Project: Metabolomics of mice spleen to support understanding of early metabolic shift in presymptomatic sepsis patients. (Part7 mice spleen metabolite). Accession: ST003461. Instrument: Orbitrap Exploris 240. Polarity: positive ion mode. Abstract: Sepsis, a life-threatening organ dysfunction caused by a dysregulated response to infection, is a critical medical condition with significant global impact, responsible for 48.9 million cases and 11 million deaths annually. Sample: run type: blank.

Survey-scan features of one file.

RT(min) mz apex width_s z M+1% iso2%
7.76 177.055 1.1e6 3 - - -
7.76 227.212 9.8e5 3 - - -
7.76 109.101 6.8e5 5 - - -
7.76 95.085 6.7e5 7 - - -
7.76 163.112 4.6e5 3 - - -
7.78 202.078 1.6e6 37 - - -
7.80 87.080 2.1e7 5 - - -
7.82 346.222 9.3e5 3 - - -
7.82 191.164 5.1e5 3 - - -
7.83 223.064 2.7e7 3 - - -
7.83 263.056 4.5e6 3 - - -
7.83 224.062 3.6e6 3 - - -
7.83 225.061 2.7e6 3 - - -
7.83 225.043 1.1e6 3 - - -
7.83 237.079 5.9e5 3 - - -
7.84 448.218 1.8e6 3 - - -
7.84 240.196 5.7e5 3 - - -
7.85 265.104 1.0e6 3 - - -
7.85 237.157 7.4e5 3 - - -
7.85 170.154 7.0e5 3 - - -
7.85 308.170 5.9e5 3 - - -
7.86 81.070 5.2e5 5 - - -
7.87 87.080 2.6e7 3 - - -
7.87 158.154 4.4e6 3 1 11 -
7.87 317.244 5.8e5 3 - - -
7.88 327.008 1.7e7 3 1 10 97
7.88 331.002 5.4e6 3 1 8 12
7.88 251.000 5.3e6 3 1 6 61
7.88 174.992 1.5e6 3 - - -
7.88 350.987 7.0e5 3 - - -
7.88 348.990 6.0e5 3 - - -
7.89 534.254 1.0e6 3 - - -
7.89 98.984 4.6e5 3 - - -
7.89 244.206 4.6e5 3 - - -
7.89 254.994 4.6e5 3 - - -
7.89 176.989 4.5e5 3 - - -
7.91 392.228 4.7e5 3 - - -
7.92 73.065 8.4e6 55 - - -
7.93 308.186 4.5e5 3 - - -
7.94 202.180 6.7e5 3 - - -
7.95 72.081 5.6e6 20 - - -
7.96 163.977 9.7e5 3 - - -
7.96 620.291 7.7e5 3 - - -
7.97 225.149 1.4e6 3 - - -
7.98 239.162 6.3e6 3 1 13 -
7.98 83.086 5.9e6 3 - - -
7.98 199.169 5.3e6 3 1 14 -
7.98 81.070 1.5e6 3 - - -
7.98 139.148 1.3e6 3 - - -
7.98 97.101 6.7e5 3 - - -
7.99 309.204 5.6e5 4 - - -
8.00 87.080 2.9e7 9 - - -
8.00 171.138 5.3e5 22 - - -
8.01 209.154 1.3e6 3 - - -
8.01 225.196 1.3e6 3 - - -
8.01 228.269 7.5e5 3 - - -
8.03 376.298 6.5e5 19 - - -
8.04 274.274 3.1e7 3 1 18 1
8.04 295.190 4.5e5 3 - - -
8.05 87.080 2.9e7 12 - - -
8.05 338.342 1.1e7 20 1 22 3
8.05 101.096 4.6e6 7 - - -
8.05 360.324 3.2e6 20 1 25 -
8.07 288.290 1.0e6 5 1 18 -
8.07 227.201 6.3e5 3 - - -
8.08 415.212 1.2e7 3 1 27 5
8.08 432.238 7.0e6 3 1 26 -
8.08 302.269 1.2e6 3 - - -
8.08 446.254 7.1e5 3 - - -
8.08 437.194 5.6e5 3 - - -
8.08 119.086 5.1e5 3 - - -
8.09 249.206 1.5e6 5 1 13 -
8.10 254.211 4.5e5 3 - - -
8.11 230.248 7.9e5 3 - - -
8.13 287.269 9.9e6 3 1 18 -
8.13 231.159 3.1e6 3 1 13 -
8.13 171.102 1.9e6 3 - - -
8.13 189.112 7.6e5 3 - - -
8.13 129.055 7.3e5 3 - - -
8.15 288.290 3.8e6 3 1 17 -
8.15 227.164 2.0e6 3 1 16 -
8.15 209.154 1.6e6 3 1 14 -
8.15 249.146 8.8e5 3 - - -
8.15 177.127 4.6e5 4 - - -
8.16 256.227 2.9e6 4 1 15 -
8.16 278.209 1.4e6 3 1 14 -
8.16 221.117 1.2e6 3 - - -
8.16 277.180 9.3e5 3 - - -
8.16 310.235 7.3e5 3 - - -
8.17 101.096 6.2e6 10 - - -
8.17 290.269 9.9e5 3 - - -
8.18 172.170 1.7e6 3 - - -
8.22 279.102 1.4e7 3 1 19 -
8.22 251.070 3.4e6 3 1 16 -
8.22 347.125 1.3e6 4 1 19 -
8.22 311.128 5.6e5 3 - - -
8.23 230.248 4.5e5 3 - - -
8.24 149.023 1.4e6 5 - - -
8.24 177.055 6.9e5 3 - - -
8.26 239.162 9.4e5 5 - - -
8.27 101.096 6.2e6 3 - - -
8.27 325.143 5.7e6 3 1 22 -
8.27 579.361 1.6e6 3 - - -
8.27 111.117 9.3e5 5 - - -
8.27 601.876 8.2e5 4 2 52 -
8.27 304.300 7.3e5 3 1 22 -
8.27 263.081 4.8e5 4 - - -
8.28 87.080 2.7e7 5 - - -
8.28 223.064 5.9e6 3 - - -
8.28 297.082 2.7e6 3 - - -
8.28 513.322 1.8e6 3 2 53 -
8.28 535.335 1.8e6 3 2 56 -
8.28 491.309 1.6e6 3 2 47 -
8.28 315.093 1.0e6 3 - - -
8.28 557.850 1.0e6 3 - - -
8.28 337.075 8.8e5 3 - - -
8.28 299.062 7.1e5 3 - - -
8.28 229.143 6.6e5 3 - - -
8.28 225.060 6.4e5 3 - - -
8.28 224.063 6.4e5 3 - - -
8.29 288.290 1.5e6 3 1 19 -
8.29 469.296 9.7e5 3 2 66 -
8.29 447.283 7.5e5 3 - - -
8.29 332.120 6.3e5 3 - - -
8.29 298.082 5.2e5 3 - - -
8.29 788.480 5.1e5 3 - - -
8.29 430.888 5.1e5 3 - - -
8.30 268.227 7.2e5 5 - - -
8.30 744.453 5.4e5 3 - - -
8.30 700.427 4.9e5 3 - - -
8.32 101.096 5.9e6 7 - - -
8.32 325.201 6.3e5 3 - - -
8.32 689.427 4.7e5 3 2 91 -
8.33 645.401 1.4e6 3 2 64 -
8.33 667.414 8.2e5 4 2 68 -
8.33 185.154 4.7e5 3 - - -
8.34 601.375 2.6e6 3 2 65 -
8.34 623.388 1.8e6 3 2 71 -
8.34 249.183 8.0e5 3 - - -
8.34 209.190 8.0e5 3 - - -
8.34 191.179 7.9e5 4 - - -
8.35 513.322 3.7e6 3 2 53 -
8.35 535.335 3.6e6 3 2 63 -
8.35 557.348 3.5e6 4 2 57 -
8.35 579.361 3.1e6 3 2 64 -
8.35 310.201 8.1e5 3 - - -
8.37 491.309 3.2e6 4 2 55 -
8.37 469.296 2.8e6 3 2 54 -
8.37 327.078 2.6e6 3 1 21 -
8.37 294.206 1.1e6 3 - - -
8.37 221.117 4.5e5 4 - - -
8.38 132.958 2.1e6 411 - - -
8.38 447.283 2.1e6 3 2 53 -
8.38 788.479 1.8e6 3 1 43 -
8.38 231.159 1.7e6 3 - - -
8.38 425.270 1.6e6 3 2 50 -
8.38 832.505 1.3e6 3 1 51 -
8.38 876.532 8.0e5 3 1 50 -
8.38 920.559 4.8e5 3 1 57 -
8.39 87.080 2.5e7 5 - - -
8.39 700.427 2.4e6 3 1 39 9
8.39 744.453 2.1e6 3 1 43 12
8.39 656.401 2.1e6 3 1 41 -
8.39 612.374 1.7e6 3 1 36 -
8.39 175.096 7.7e5 3 - - -
8.39 403.256 6.2e5 3 2 52 -
8.39 101.023 4.9e5 3 - - -
8.40 568.348 1.4e6 3 1 35 -
8.40 524.322 9.4e5 3 1 32 -
8.40 480.296 6.3e5 3 - - -
8.41 309.206 1.7e6 3 1 16 -
8.42 345.275 2.9e6 3 1 20 -
8.42 367.257 4.6e5 3 - - -
8.43 101.096 5.6e6 26 - - -
8.44 239.164 1.9e6 3 - - -
8.45 310.201 8.4e5 3 - - -
8.46 682.290 5.4e5 61 - - -
8.47 301.249 6.4e5 3 - - -
8.49 324.274 2.8e6 4 1 17 -
8.49 291.196 1.0e6 4 1 20 -
8.49 331.188 8.2e5 4 1 19 -
8.50 343.296 3.0e6 3 1 21 -
8.50 365.278 6.5e5 3 - - -
8.52 280.248 7.7e5 3 - - -
8.52 263.222 4.8e5 4 - - -
8.53 299.162 3.2e6 3 1 20 -
8.53 161.096 3.0e6 3 1 12 -
8.53 277.180 2.4e6 3 1 20 -
8.53 354.285 2.1e6 3 1 18 -
8.53 203.107 1.7e6 3 1 14 -
8.53 221.117 1.2e6 4 1 14 -
8.53 238.144 5.8e5 3 - - -
8.62 235.169 1.1e6 4 1 13 -
8.62 256.300 8.7e5 4 1 19 -
8.63 302.305 4.2e6 3 1 19 -
8.66 87.080 2.5e7 9 - - -
8.67 245.175 6.3e6 3 1 14 -
8.67 115.039 4.6e6 3 1 5 -
8.67 171.102 3.0e6 4 1 10 -
8.67 267.157 7.7e5 3 - - -
8.67 189.112 7.4e5 3 - - -
8.67 129.055 5.8e5 4 - - -
8.68 297.204 5.7e5 61 - - -
8.69 189.073 1.3e6 140 - - -
8.69 297.243 4.8e5 4 - - -
8.69 332.279 4.7e5 3 - - -
8.71 315.264 7.9e5 6 1 18 -
8.76 212.201 4.8e5 4 - - -
8.77 249.185 3.2e6 4 1 19 -
8.78 73.065 7.2e6 13 - - -
8.79 451.276 1.0e6 4 - - -
8.80 87.080 2.7e7 8 - - -
8.80 868.654 6.5e5 3 - - -
8.80 503.290 5.0e5 4 - - -
8.80 413.320 4.7e5 3 - - -
8.81 430.346 2.2e8 4 1 27 5
8.81 842.659 8.0e7 3 1 54 16
8.81 377.299 2.3e7 4 1 28 4
8.81 825.632 2.1e7 3 1 54 17
8.81 847.615 1.2e7 3 1 55 16
8.81 435.302 1.0e7 4 1 28 5
8.81 359.288 6.8e6 4 1 24 4
8.81 395.309 5.0e6 4 1 25 3
8.81 358.282 4.4e6 4 - - -
8.81 93.630 3.5e6 3 - - -
8.81 202.078 3.2e6 3 1 10 -
8.81 429.340 2.1e6 4 - - -
8.81 93.741 1.8e6 3 - - -
8.81 540.269 1.5e6 4 1 34 -
8.81 841.653 1.4e6 3 - - -
8.81 467.239 1.2e6 4 1 29 -
8.81 376.293 1.1e6 4 - - -
8.81 213.149 8.8e5 5 - - -
8.81 863.587 8.5e5 3 - - -
8.81 879.551 8.3e5 3 1 46 -
8.81 91.738 8.2e5 3 - - -
8.81 316.321 7.2e5 3 - - -
8.81 93.628 6.1e5 3 - - -
8.81 457.357 5.4e5 3 - - -
8.81 93.853 5.1e5 3 - - -
8.83 315.301 1.8e6 3 1 19 -
8.83 458.341 1.4e6 3 1 24 -
8.83 444.362 1.3e6 5 1 37 -
8.83 203.086 7.9e5 3 - - -
8.83 758.569 5.7e5 22 - - -
8.83 778.598 5.4e5 3 1 45 -
8.83 267.172 5.2e5 3 - - -
8.83 581.232 4.6e5 5 - - -
8.84 331.248 1.1e7 3 1 20 3
8.84 783.552 1.4e6 3 1 48 -
8.84 257.211 1.2e6 5 1 17 -
8.84 366.285 7.7e5 3 - - -
8.84 349.259 5.9e5 3 - - -
8.85 371.240 1.7e7 3 1 20 3
8.85 387.214 7.0e5 3 - - -
8.85 380.301 5.3e5 2 - - -
8.86 313.143 7.3e6 4 1 21 -
8.86 91.054 3.7e6 4 - - -
8.86 335.125 1.5e6 3 1 18 -
8.86 310.310 1.2e6 13 - - -
8.87 205.086 5.0e6 4 1 13 -
8.87 265.216 4.7e5 3 - - -
8.88 149.023 7.3e6 5 1 9 -
8.88 279.159 6.4e6 3 1 18 -
8.88 244.227 6.0e6 3 1 13 -
8.88 163.039 1.7e6 5 - - -
8.88 266.209 1.2e6 3 1 17 -
8.88 195.102 5.3e5 4 - - -
8.89 269.248 4.8e5 5 - - -
8.92 259.190 5.1e6 3 1 13 -
8.92 361.222 1.9e6 4 1 22 -
8.92 383.204 8.4e5 4 1 21 -
8.92 129.055 6.6e5 3 - - -
8.94 389.112 3.0e6 3 1 29 16
8.94 297.082 2.7e6 3 - - -
8.94 223.064 1.2e6 3 - - -
8.94 167.055 6.8e5 3 - - -
8.94 371.101 6.4e5 3 1 30 -
8.94 298.082 5.0e5 3 - - -
8.95 200.201 1.1e7 3 1 13 -
8.95 222.183 1.5e6 3 1 11 -
8.98 149.023 1.6e7 4 1 9 -
8.98 279.159 1.4e7 4 1 16 1
8.98 205.086 1.3e7 4 1 14 -
8.98 163.039 4.4e6 4 1 10 -
8.98 301.141 3.5e6 4 1 16 -
8.98 233.211 5.0e5 3 - - -
8.98 317.115 4.5e5 4 - - -
9.00 185.117 2.2e6 5 - - -
9.02 399.235 7.7e5 3 - - -
9.03 271.227 1.3e6 5 1 16 -
9.05 285.242 7.5e5 5 - - -
9.06 297.204 3.0e6 4 1 15 -
9.07 257.211 3.8e6 5 1 19 -
9.07 191.086 1.6e6 4 1 17 -
9.07 275.222 6.4e5 5 - - -
9.07 275.258 5.9e5 4 - - -
9.08 366.285 9.9e6 5 1 21 3
9.08 292.285 6.8e5 3 - - -
9.09 371.240 6.8e7 5 1 20 3
9.09 331.248 4.0e7 4 1 20 3
9.09 349.258 1.3e7 5 1 20 3
9.09 387.214 3.8e6 5 1 22 8
9.09 380.301 1.7e6 5 1 19 -
9.09 719.491 8.0e5 3 - - -
9.09 392.281 6.7e5 6 - - -
9.09 397.237 5.7e5 6 - - -
9.09 357.244 4.6e5 5 - - -
9.11 321.167 7.1e5 3 - - -
9.12 297.082 4.7e5 4 - - -
9.13 87.080 2.6e7 3 - - -
9.13 200.201 1.2e6 5 1 13 -
9.14 416.367 1.4e6 4 1 24 -
9.19 440.268 2.4e6 4 1 23 -
9.19 746.563 1.0e6 10 - - -
9.19 247.227 7.4e5 9 - - -
9.19 423.241 6.1e5 4 - - -
9.19 788.260 5.8e5 10 - - -
9.20 72.081 5.5e6 223 - - -
9.20 336.311 2.1e6 4 1 19 -
9.20 443.205 2.1e6 4 1 18 -
9.20 421.223 1.2e6 4 1 17 -
9.20 416.268 9.8e5 4 1 19 -
9.20 319.284 7.8e5 4 - - -
9.20 459.179 7.6e5 4 - - -
9.20 834.157 5.9e5 10 - - -
9.21 291.253 1.2e6 9 1 19 -
9.21 709.234 7.3e5 10 - - -
9.21 308.280 5.8e5 9 - - -
9.22 352.306 5.2e5 9 - - -
9.22 335.279 5.0e5 9 - - -
9.22 710.384 4.5e5 10 - - -
9.23 273.185 1.4e6 5 1 23 -
9.23 788.093 7.0e5 13 - - -
9.24 746.615 1.1e6 5 1 37 -
9.24 746.510 9.6e5 8 - - -
9.24 709.335 7.3e5 13 1 33 -
9.24 709.135 7.2e5 6 - - -
9.24 834.450 6.0e5 7 - - -
9.25 787.926 1.2e6 9 - - -
9.25 834.040 8.8e5 3 - - -
9.25 834.274 8.6e5 8 - - -
9.25 746.456 8.4e5 10 - - -
9.25 834.334 7.8e5 12 - - -
9.25 746.404 7.8e5 10 - - -
9.25 746.720 6.8e5 7 1 55 -
9.25 746.773 6.7e5 9 - - -
9.25 834.392 6.3e5 10 - - -
9.25 788.315 5.4e5 5 - - -
9.25 886.352 5.0e5 9 - - -
9.26 297.204 4.5e7 4 1 17 1
9.26 275.222 1.9e7 4 1 17 -
9.26 399.235 4.0e6 5 1 21 -
9.26 571.418 2.6e6 3 1 28 -
9.26 313.178 2.3e6 4 1 17 -
9.26 183.174 2.1e6 4 1 14 -
9.26 359.243 1.9e6 4 1 22 -
9.26 394.280 1.3e6 5 1 21 -
9.26 787.982 1.2e6 9 1 19 -
9.26 746.667 1.0e6 5 - - -
9.26 787.814 9.2e5 3 3 82 -
9.26 834.097 7.5e5 3 - - -
9.26 787.759 7.0e5 3 - - -
9.26 579.404 6.2e5 3 - - -
9.26 835.624 4.9e5 3 - - -
9.26 742.824 4.6e5 6 - - -
9.28 87.080 2.8e7 12 - - -
9.28 257.211 2.6e7 3 1 16 1
9.28 292.248 1.5e6 3 - - -
9.28 834.214 9.2e5 7 - - -
9.28 675.700 6.8e5 7 - - -
9.28 746.352 6.0e5 7 - - -
9.28 749.452 5.8e5 5 - - -
9.28 945.310 5.6e5 4 - - -
9.28 709.084 5.3e5 7 - - -
9.28 318.244 4.9e5 4 - - -
9.28 95.085 4.5e5 5 - - -
9.28 109.101 4.5e5 5 - - -
9.29 380.337 2.8e6 4 1 20 -
9.29 460.294 2.8e6 4 1 26 -
9.29 487.231 1.1e6 4 1 26 -
9.29 465.249 9.9e5 4 - - -
9.29 709.384 7.4e5 5 - - -
9.29 709.185 6.4e5 9 - - -
9.29 363.310 6.1e5 4 - - -
9.30 251.200 3.8e6 4 1 17 -
9.30 268.227 1.1e6 4 - - -
9.30 191.179 9.7e5 4 - - -
9.30 787.870 8.9e5 11 3 78 -
9.30 709.285 7.7e5 10 - - -
9.30 709.434 4.6e5 5 - - -
9.32 373.306 6.3e5 4 - - -
9.35 387.274 5.9e5 9 1 24 -
9.36 424.363 4.0e6 4 1 23 -
9.36 504.320 3.1e6 4 1 24 -
9.36 429.319 5.8e5 4 - - -
9.36 531.258 5.1e5 4 - - -
9.38 87.080 2.7e7 4 - - -
9.42 427.267 2.8e6 7 1 27 -
9.43 468.390 4.1e6 4 1 25 4
